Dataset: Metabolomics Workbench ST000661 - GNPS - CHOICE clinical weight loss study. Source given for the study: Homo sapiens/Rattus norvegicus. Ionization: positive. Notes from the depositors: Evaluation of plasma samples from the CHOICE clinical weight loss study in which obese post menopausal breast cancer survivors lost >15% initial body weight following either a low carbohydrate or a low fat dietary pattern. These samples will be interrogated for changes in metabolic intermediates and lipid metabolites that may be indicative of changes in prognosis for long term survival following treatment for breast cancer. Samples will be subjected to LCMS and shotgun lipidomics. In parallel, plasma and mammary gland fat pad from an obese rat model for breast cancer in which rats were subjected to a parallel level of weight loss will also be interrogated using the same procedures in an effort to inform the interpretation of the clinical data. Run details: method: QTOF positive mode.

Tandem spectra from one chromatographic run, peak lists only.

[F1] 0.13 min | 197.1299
mz 88.940 abund 142
mz 113.035 abund 533
mz 114.954 abund 105
mz 116.968 abund 999
mz 117.971 abund 233
mz 118.974 abund 74
mz 134.979 abund 44
mz 136.984 abund 44
mz 155.084 abund 484
mz 155.117 abund 188
mz 155.986 abund 66
mz 169.114 abund 98
mz 179.112 abund 101
mz 197.129 abund 889

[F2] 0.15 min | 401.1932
mz 59.064 abund 16
mz 149.026 abund 35
mz 152.059 abund 32
mz 195.040 abund 22
mz 252.885 abund 25
mz 255.980 abund 42
mz 289.062 abund 98
mz 289.078 abund 53
mz 296.866 abund 18
mz 296.922 abund 45
mz 296.959 abund 63
mz 301.133 abund 54
mz 339.004 abund 29
mz 339.039 abund 19
mz 340.877 abund 29
mz 340.991 abund 39
mz 341.013 abund 19
mz 341.044 abund 101
mz 341.095 abund 222
mz 359.994 abund 20
mz 382.952 abund 41
mz 401.193 abund 999

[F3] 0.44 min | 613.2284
mz 112.899 abund 72
mz 120.968 abund 75
mz 136.940 abund 47
mz 186.993 abund 129
mz 202.968 abund 373
mz 268.830 abund 66
mz 269.000 abund 330
mz 276.903 abund 72
mz 284.972 abund 928
mz 292.877 abund 128
mz 325.117 abund 168
mz 366.976 abund 132
mz 433.008 abund 281
mz 448.977 abund 999
mz 453.188 abund 57
mz 464.953 abund 61
mz 513.220 abund 148
mz 514.856 abund 50
mz 515.006 abund 171
mz 530.979 abund 577
mz 595.211 abund 84
mz 613.227 abund 552

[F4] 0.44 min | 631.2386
mz 114.893 abund 52
mz 136.941 abund 70
mz 218.940 abund 69
mz 270.946 abund 123
mz 284.972 abund 59
mz 292.875 abund 71
mz 299.138 abund 357
mz 300.944 abund 84
mz 302.946 abund 82
mz 315.098 abund 94
mz 352.950 abund 67
mz 413.001 abund 82
mz 450.809 abund 84
mz 450.986 abund 51
mz 466.960 abund 74
mz 513.221 abund 63
mz 532.950 abund 113
mz 533.034 abund 54
mz 548.954 abund 58
mz 571.037 abund 213
mz 613.228 abund 193
mz 631.236 abund 999

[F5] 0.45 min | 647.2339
mz 136.942 abund 158
mz 138.938 abund 150
mz 202.968 abund 114
mz 220.940 abund 157
mz 270.948 abund 124
mz 300.947 abund 151
mz 302.944 abund 300
mz 315.137 abund 117
mz 318.922 abund 175
mz 332.897 abund 125
mz 352.948 abund 140
mz 450.930 abund 145
mz 464.954 abund 208
mz 466.949 abund 230
mz 482.923 abund 323
mz 546.952 abund 172
mz 548.786 abund 252
mz 548.901 abund 251
mz 548.954 abund 220
mz 564.914 abund 171
mz 629.221 abund 637
mz 647.235 abund 999

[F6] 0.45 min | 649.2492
mz 176.877 abund 22
mz 231.111 abund 22
mz 255.113 abund 59
mz 292.874 abund 26
mz 299.140 abund 224
mz 301.119 abund 109
mz 319.131 abund 63
mz 331.127 abund 30
mz 355.038 abund 23
mz 427.148 abund 23
mz 429.153 abund 23
mz 429.180 abund 34
mz 453.039 abund 26
mz 453.169 abund 46
mz 454.188 abund 22
mz 469.131 abund 24
mz 506.940 abund 28
mz 513.211 abund 46
mz 531.223 abund 31
mz 631.233 abund 62
mz 631.250 abund 44
mz 649.249 abund 999

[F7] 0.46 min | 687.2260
mz 136.942 abund 317
mz 234.917 abund 232
mz 292.879 abund 329
mz 294.872 abund 719
mz 308.852 abund 268
mz 310.848 abund 454
mz 316.914 abund 264
mz 332.894 abund 227
mz 334.896 abund 279
mz 348.085 abund 233
mz 392.861 abund 220
mz 392.907 abund 610
mz 483.135 abund 633
mz 490.828 abund 403
mz 507.002 abund 343
mz 569.187 abund 331
mz 588.807 abund 999
mz 588.905 abund 437
mz 589.037 abund 303
mz 626.981 abund 382
mz 669.197 abund 376
mz 669.229 abund 323

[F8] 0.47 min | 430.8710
mz 136.940 abund 986
mz 234.917 abund 999
mz 332.894 abund 657
mz 430.869 abund 78

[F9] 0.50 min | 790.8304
mz 136.940 abund 170
mz 218.943 abund 166
mz 234.917 abund 315
mz 300.945 abund 72
mz 316.919 abund 851
mz 332.893 abund 602
mz 398.920 abund 159
mz 414.897 abund 451
mz 430.866 abund 68
mz 496.897 abund 669
mz 512.875 abund 701
mz 528.840 abund 53
mz 594.876 abund 785
mz 610.850 abund 661
mz 692.855 abund 485
mz 692.928 abund 52
mz 790.831 abund 999

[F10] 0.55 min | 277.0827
mz 115.039 abund 8
mz 129.012 abund 34
mz 157.052 abund 169
mz 194.040 abund 104
mz 203.088 abund 32
mz 249.171 abund 12
mz 277.085 abund 999

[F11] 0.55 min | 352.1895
mz 115.081 abund 37
mz 232.980 abund 93
mz 239.167 abund 27
mz 257.140 abund 56
mz 293.112 abund 164
mz 352.194 abund 999

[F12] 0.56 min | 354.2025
mz 128.061 abund 40
mz 135.000 abund 207
mz 163.031 abund 205
mz 177.969 abund 48
mz 194.013 abund 149
mz 251.007 abund 999
mz 266.032 abund 232
mz 271.952 abund 59
mz 295.130 abund 550
mz 310.010 abund 188
mz 337.095 abund 229

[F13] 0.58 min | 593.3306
mz 188.083 abund 26
mz 293.953 abund 30
mz 301.988 abund 44
mz 302.985 abund 26
mz 343.167 abund 35
mz 344.174 abund 173
mz 347.961 abund 61
mz 348.982 abund 114
mz 398.236 abund 58
mz 399.172 abund 38
mz 399.245 abund 201
mz 468.237 abund 78
mz 468.259 abund 27
mz 520.145 abund 43
mz 530.176 abund 50
mz 533.005 abund 26
mz 535.031 abund 542
mz 535.050 abund 317
mz 575.237 abund 36
mz 576.213 abund 274
mz 583.249 abund 37
mz 593.328 abund 999

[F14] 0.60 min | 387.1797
mz 79.059 abund 53
mz 105.071 abund 999
mz 119.046 abund 148
mz 121.063 abund 152
mz 125.073 abund 166
mz 191.117 abund 88
mz 195.035 abund 127
mz 208.156 abund 49
mz 209.128 abund 86
mz 260.150 abund 68
mz 267.120 abund 76
mz 275.179 abund 341
mz 292.200 abund 58
mz 293.185 abund 94
mz 302.193 abund 74
mz 324.200 abund 46
mz 324.218 abund 76
mz 346.017 abund 297
mz 369.169 abund 49
mz 369.199 abund 49
mz 376.288 abund 49
mz 387.178 abund 859

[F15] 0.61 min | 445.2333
mz 59.065 abund 396
mz 253.189 abund 20
mz 377.262 abund 150
mz 445.233 abund 999

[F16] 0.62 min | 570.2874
mz 116.969 abund 131
mz 195.036 abund 999
mz 570.286 abund 622

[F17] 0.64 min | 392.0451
mz 212.100 abund 70
mz 300.125 abund 63
mz 302.185 abund 178
mz 332.044 abund 132
mz 332.061 abund 132
mz 376.259 abund 999
mz 376.280 abund 45

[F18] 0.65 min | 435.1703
mz 59.064 abund 83
mz 83.050 abund 43
mz 117.011 abund 116
mz 135.021 abund 43
mz 147.020 abund 87
mz 159.020 abund 39
mz 165.031 abund 234
mz 183.040 abund 341
mz 215.083 abund 36
mz 229.002 abund 749
mz 302.189 abund 38
mz 361.090 abund 30
mz 376.260 abund 502
mz 377.268 abund 35
mz 379.101 abund 109
mz 435.167 abund 999

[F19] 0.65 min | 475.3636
mz 100.113 abund 92
mz 302.184 abund 52
mz 307.186 abund 38
mz 376.259 abund 752
mz 415.207 abund 220
mz 457.299 abund 31
mz 475.361 abund 999

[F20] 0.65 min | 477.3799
mz 101.109 abund 42
mz 102.130 abund 438
mz 193.097 abund 62
mz 195.031 abund 42
mz 283.128 abund 70
mz 293.189 abund 100
mz 376.258 abund 581
mz 378.268 abund 70
mz 417.178 abund 49
mz 450.197 abund 95
mz 475.871 abund 26
mz 477.373 abund 999

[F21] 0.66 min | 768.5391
mz 376.259 abund 999
mz 393.285 abund 702
mz 751.508 abund 146
mz 768.533 abund 195

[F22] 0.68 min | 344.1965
mz 59.064 abund 999
mz 60.084 abund 41
mz 85.031 abund 336
mz 183.175 abund 87
mz 201.055 abund 314
mz 285.205 abund 225
mz 286.144 abund 680
mz 327.075 abund 108
mz 344.197 abund 534

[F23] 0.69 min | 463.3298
mz 88.077 abund 83
mz 209.127 abund 56
mz 275.178 abund 192
mz 292.205 abund 54
mz 293.187 abund 77
mz 302.187 abund 311
mz 376.259 abund 999
mz 407.095 abund 52
mz 427.320 abund 60
mz 445.007 abund 109
mz 445.337 abund 41
mz 446.324 abund 41
mz 463.326 abund 670

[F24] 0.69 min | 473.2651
mz 59.064 abund 325
mz 116.968 abund 23
mz 195.037 abund 103
mz 266.132 abund 23
mz 279.090 abund 57
mz 327.128 abund 63
mz 414.190 abund 43
mz 420.323 abund 57
mz 432.173 abund 109
mz 473.264 abund 999

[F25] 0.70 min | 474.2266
mz 59.064 abund 57
mz 403.323 abund 60
mz 414.204 abund 999
mz 414.240 abund 45
mz 432.217 abund 62
mz 474.222 abund 445

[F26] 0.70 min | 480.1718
mz 116.969 abund 172
mz 195.035 abund 999
mz 286.143 abund 162
mz 480.171 abund 125

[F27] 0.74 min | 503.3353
mz 59.063 abund 7
mz 116.972 abund 31
mz 195.035 abund 101
mz 217.017 abund 54
mz 232.987 abund 15
mz 283.185 abund 54
mz 289.174 abund 131
mz 308.129 abund 17
mz 309.125 abund 28
mz 309.147 abund 51
mz 309.205 abund 17
mz 317.123 abund 17
mz 322.128 abund 26
mz 401.974 abund 10
mz 443.218 abund 30
mz 444.007 abund 41
mz 447.154 abund 41
mz 457.338 abund 21
mz 485.162 abund 32
mz 503.335 abund 999

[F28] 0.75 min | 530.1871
mz 295.105 abund 29
mz 296.091 abund 19
mz 314.105 abund 19
mz 341.113 abund 402
mz 342.101 abund 41
mz 395.119 abund 25
mz 409.137 abund 23
mz 466.174 abund 26
mz 470.282 abund 42
mz 471.147 abund 19
mz 512.175 abund 116
mz 530.191 abund 999

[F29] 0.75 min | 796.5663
mz 376.260 abund 313
mz 409.172 abund 65
mz 410.180 abund 46
mz 421.317 abund 999
mz 796.568 abund 145

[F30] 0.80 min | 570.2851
mz 116.968 abund 126
mz 195.036 abund 999
mz 570.285 abund 867

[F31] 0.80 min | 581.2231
mz 116.969 abund 102
mz 195.036 abund 909
mz 253.098 abund 51
mz 295.107 abund 120
mz 537.248 abund 68
mz 581.228 abund 999

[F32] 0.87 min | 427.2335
mz 59.064 abund 388
mz 217.018 abund 17
mz 232.990 abund 312
mz 238.845 abund 21
mz 263.096 abund 22
mz 330.872 abund 19
mz 410.215 abund 30
mz 410.235 abund 21
mz 427.235 abund 999

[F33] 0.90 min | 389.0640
mz 116.968 abund 368
mz 134.979 abund 47
mz 195.036 abund 999
mz 371.053 abund 162
mz 389.066 abund 46

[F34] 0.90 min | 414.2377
mz 85.034 abund 37
mz 294.010 abund 69
mz 313.115 abund 106
mz 354.133 abund 38
mz 369.178 abund 93
mz 369.189 abund 39
mz 372.956 abund 39
mz 414.240 abund 999

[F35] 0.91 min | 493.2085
mz 175.016 abund 54
mz 275.068 abund 45
mz 321.030 abund 69
mz 331.128 abund 368
mz 377.091 abund 159
mz 387.192 abund 209
mz 395.100 abund 538
mz 433.151 abund 327
mz 451.163 abund 999
mz 493.214 abund 672

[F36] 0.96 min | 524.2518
mz 331.130 abund 130
mz 377.092 abund 74
mz 387.193 abund 97
mz 395.103 abund 151
mz 433.154 abund 89
mz 451.163 abund 999
mz 507.225 abund 62
mz 524.252 abund 124

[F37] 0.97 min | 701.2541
mz 116.969 abund 47
mz 195.036 abund 562
mz 451.163 abund 97
mz 645.194 abund 128
mz 701.251 abund 999

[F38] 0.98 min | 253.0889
mz 59.064 abund 374
mz 116.969 abund 726
mz 134.978 abund 63
mz 195.035 abund 999
mz 253.089 abund 66

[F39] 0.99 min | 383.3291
mz 59.064 abund 28
mz 81.072 abund 20
mz 133.099 abund 25
mz 208.219 abund 42
mz 239.145 abund 73
mz 281.159 abund 18
mz 293.142 abund 49
mz 323.157 abund 52
mz 342.172 abund 40
mz 342.222 abund 13
mz 365.269 abund 110
mz 383.328 abund 999

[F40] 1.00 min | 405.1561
mz 116.971 abund 73
mz 175.015 abund 227
mz 175.030 abund 42
mz 195.035 abund 255
mz 293.033 abund 324
mz 349.096 abund 999
mz 405.158 abund 845

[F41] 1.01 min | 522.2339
mz 260.992 abund 130
mz 337.022 abund 187
mz 393.089 abund 471
mz 449.147 abund 999
mz 464.180 abund 47
mz 505.217 abund 134

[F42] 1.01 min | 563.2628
mz 59.063 abund 132
mz 59.076 abund 93
mz 116.967 abund 16
mz 116.978 abund 16
mz 193.021 abund 42
mz 195.036 abund 410
mz 369.030 abund 58
mz 369.061 abund 87
mz 371.061 abund 131
mz 502.996 abund 34
mz 503.209 abund 136
mz 503.321 abund 68
mz 563.255 abund 999

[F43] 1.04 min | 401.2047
mz 59.064 abund 999
mz 59.072 abund 275
mz 341.079 abund 91
mz 341.096 abund 250
mz 356.167 abund 46
mz 356.185 abund 325

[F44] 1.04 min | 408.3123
mz 116.967 abund 84
mz 149.023 abund 95
mz 195.036 abund 307
mz 201.163 abund 110
mz 214.119 abund 189
mz 214.158 abund 511
mz 229.154 abund 235
mz 249.211 abund 122
mz 257.201 abund 166
mz 271.238 abund 128
mz 285.957 abund 131
mz 329.246 abund 188
mz 329.290 abund 94
mz 331.267 abund 897
mz 337.270 abund 95
mz 345.277 abund 823
mz 348.084 abund 145
mz 352.096 abund 121
mz 355.259 abund 999
mz 373.269 abund 271
mz 373.284 abund 100
mz 391.280 abund 281

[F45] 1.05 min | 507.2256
mz 195.036 abund 442
mz 331.134 abund 459
mz 339.247 abund 109
mz 377.091 abund 172
mz 384.984 abund 77
mz 387.191 abund 349
mz 395.106 abund 520
mz 433.152 abund 123
mz 447.130 abund 167
mz 451.163 abund 999

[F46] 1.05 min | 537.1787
mz 116.967 abund 123
mz 195.037 abund 999
mz 479.205 abund 74

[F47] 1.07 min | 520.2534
mz 217.099 abund 65
mz 297.120 abund 52
mz 447.176 abund 103
mz 478.191 abund 81
mz 503.231 abund 999
mz 520.250 abund 215

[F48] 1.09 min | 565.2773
mz 116.968 abund 48
mz 195.036 abund 315
mz 310.996 abund 56
mz 329.007 abund 136
mz 371.054 abund 999
mz 565.278 abund 289

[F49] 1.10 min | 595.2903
mz 59.064 abund 100
mz 195.035 abund 38
mz 253.092 abund 14
mz 289.073 abund 23
mz 401.190 abund 342
mz 535.259 abund 32
mz 535.269 abund 23
mz 535.344 abund 18
mz 539.236 abund 82
mz 577.205 abund 14
mz 577.349 abund 19
mz 593.432 abund 17
mz 595.288 abund 999

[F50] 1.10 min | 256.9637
mz 98.977 abund 428
mz 112.923 abund 116
mz 127.085 abund 123
mz 154.928 abund 34
mz 173.124 abund 36
mz 174.939 abund 36
mz 214.000 abund 120
mz 215.140 abund 120
mz 256.967 abund 999

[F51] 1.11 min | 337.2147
mz 59.069 abund 20
mz 214.953 abund 39
mz 214.995 abund 104
mz 216.938 abund 78
mz 216.952 abund 104
mz 254.142 abund 56
mz 277.022 abund 206
mz 319.220 abund 95
mz 337.210 abund 999

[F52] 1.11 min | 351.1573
mz 133.031 abund 106
mz 193.064 abund 852
mz 197.131 abund 43
mz 205.098 abund 110
mz 225.086 abund 46
mz 231.084 abund 70
mz 232.979 abund 70
mz 233.057 abund 415
mz 233.089 abund 164
mz 247.071 abund 72
mz 249.051 abund 73
mz 249.085 abund 121
mz 259.075 abund 136
mz 267.142 abund 100
mz 277.086 abund 999
mz 351.159 abund 345

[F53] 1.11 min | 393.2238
mz 149.023 abund 332
mz 195.036 abund 76
mz 216.943 abund 58
mz 279.156 abund 42
mz 292.201 abund 113
mz 293.189 abund 67
mz 311.190 abund 118
mz 315.265 abund 50
mz 375.073 abund 76
mz 375.289 abund 81
mz 376.257 abund 999
mz 376.281 abund 54
mz 393.223 abund 94

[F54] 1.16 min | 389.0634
mz 116.968 abund 331
mz 134.979 abund 49
mz 195.036 abund 999
mz 371.054 abund 165
mz 389.064 abund 55

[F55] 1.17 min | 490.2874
mz 104.109 abund 80
mz 285.243 abund 333
mz 431.217 abund 999

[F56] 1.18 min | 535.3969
mz 256.962 abund 55
mz 325.253 abund 83
mz 329.246 abund 84
mz 389.264 abund 136
mz 414.940 abund 70
mz 439.354 abund 24
mz 481.394 abund 51
mz 499.377 abund 180
mz 517.376 abund 105
mz 517.397 abund 354
mz 535.397 abund 999

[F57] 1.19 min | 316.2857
mz 57.073 abund 44
mz 81.073 abund 95
mz 95.086 abund 90
mz 109.100 abund 41
mz 111.126 abund 75
mz 123.118 abund 61
mz 155.108 abund 73
mz 179.144 abund 126
mz 235.243 abund 94
mz 245.225 abund 197
mz 256.966 abund 163
mz 263.235 abund 202
mz 281.247 abund 999
mz 299.256 abund 428

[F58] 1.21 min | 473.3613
mz 116.969 abund 139
mz 195.036 abund 999
mz 279.094 abund 69

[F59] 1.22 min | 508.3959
mz 93.073 abund 74
mz 175.150 abund 51
mz 187.146 abund 263
mz 195.032 abund 161
mz 223.174 abund 57
mz 314.164 abund 205
mz 375.323 abund 75
mz 455.356 abund 493
mz 473.352 abund 712
mz 490.387 abund 85
mz 491.366 abund 999

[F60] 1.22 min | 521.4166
mz 124.999 abund 15
mz 184.073 abund 330
mz 185.076 abund 205
mz 195.037 abund 27
mz 311.272 abund 46
mz 339.258 abund 48
mz 347.306 abund 146
mz 460.193 abund 168
mz 480.304 abund 43
mz 503.319 abund 88
mz 503.406 abund 176
mz 504.226 abund 118
mz 521.416 abund 999

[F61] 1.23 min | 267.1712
mz 80.976 abund 52
mz 98.986 abund 999
mz 155.047 abund 392
mz 211.107 abund 190
mz 249.178 abund 59

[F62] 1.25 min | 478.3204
mz 269.121 abund 10
mz 269.136 abund 7
mz 271.110 abund 5
mz 285.132 abund 16
mz 292.187 abund 7
mz 297.123 abund 51
mz 300.133 abund 5
mz 359.164 abund 12
mz 390.189 abund 6
mz 401.168 abund 12
mz 418.174 abund 6
mz 434.256 abund 34
mz 449.275 abund 13
mz 450.201 abund 80
mz 460.186 abund 121
mz 476.714 abund 7
mz 476.791 abund 7
mz 478.320 abund 999

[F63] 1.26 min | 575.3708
mz 59.065 abund 176
mz 104.114 abund 288
mz 127.130 abund 212
mz 184.072 abund 738
mz 195.039 abund 460
mz 280.166 abund 236
mz 411.163 abund 381
mz 557.336 abund 444
mz 557.368 abund 999
mz 558.198 abund 444
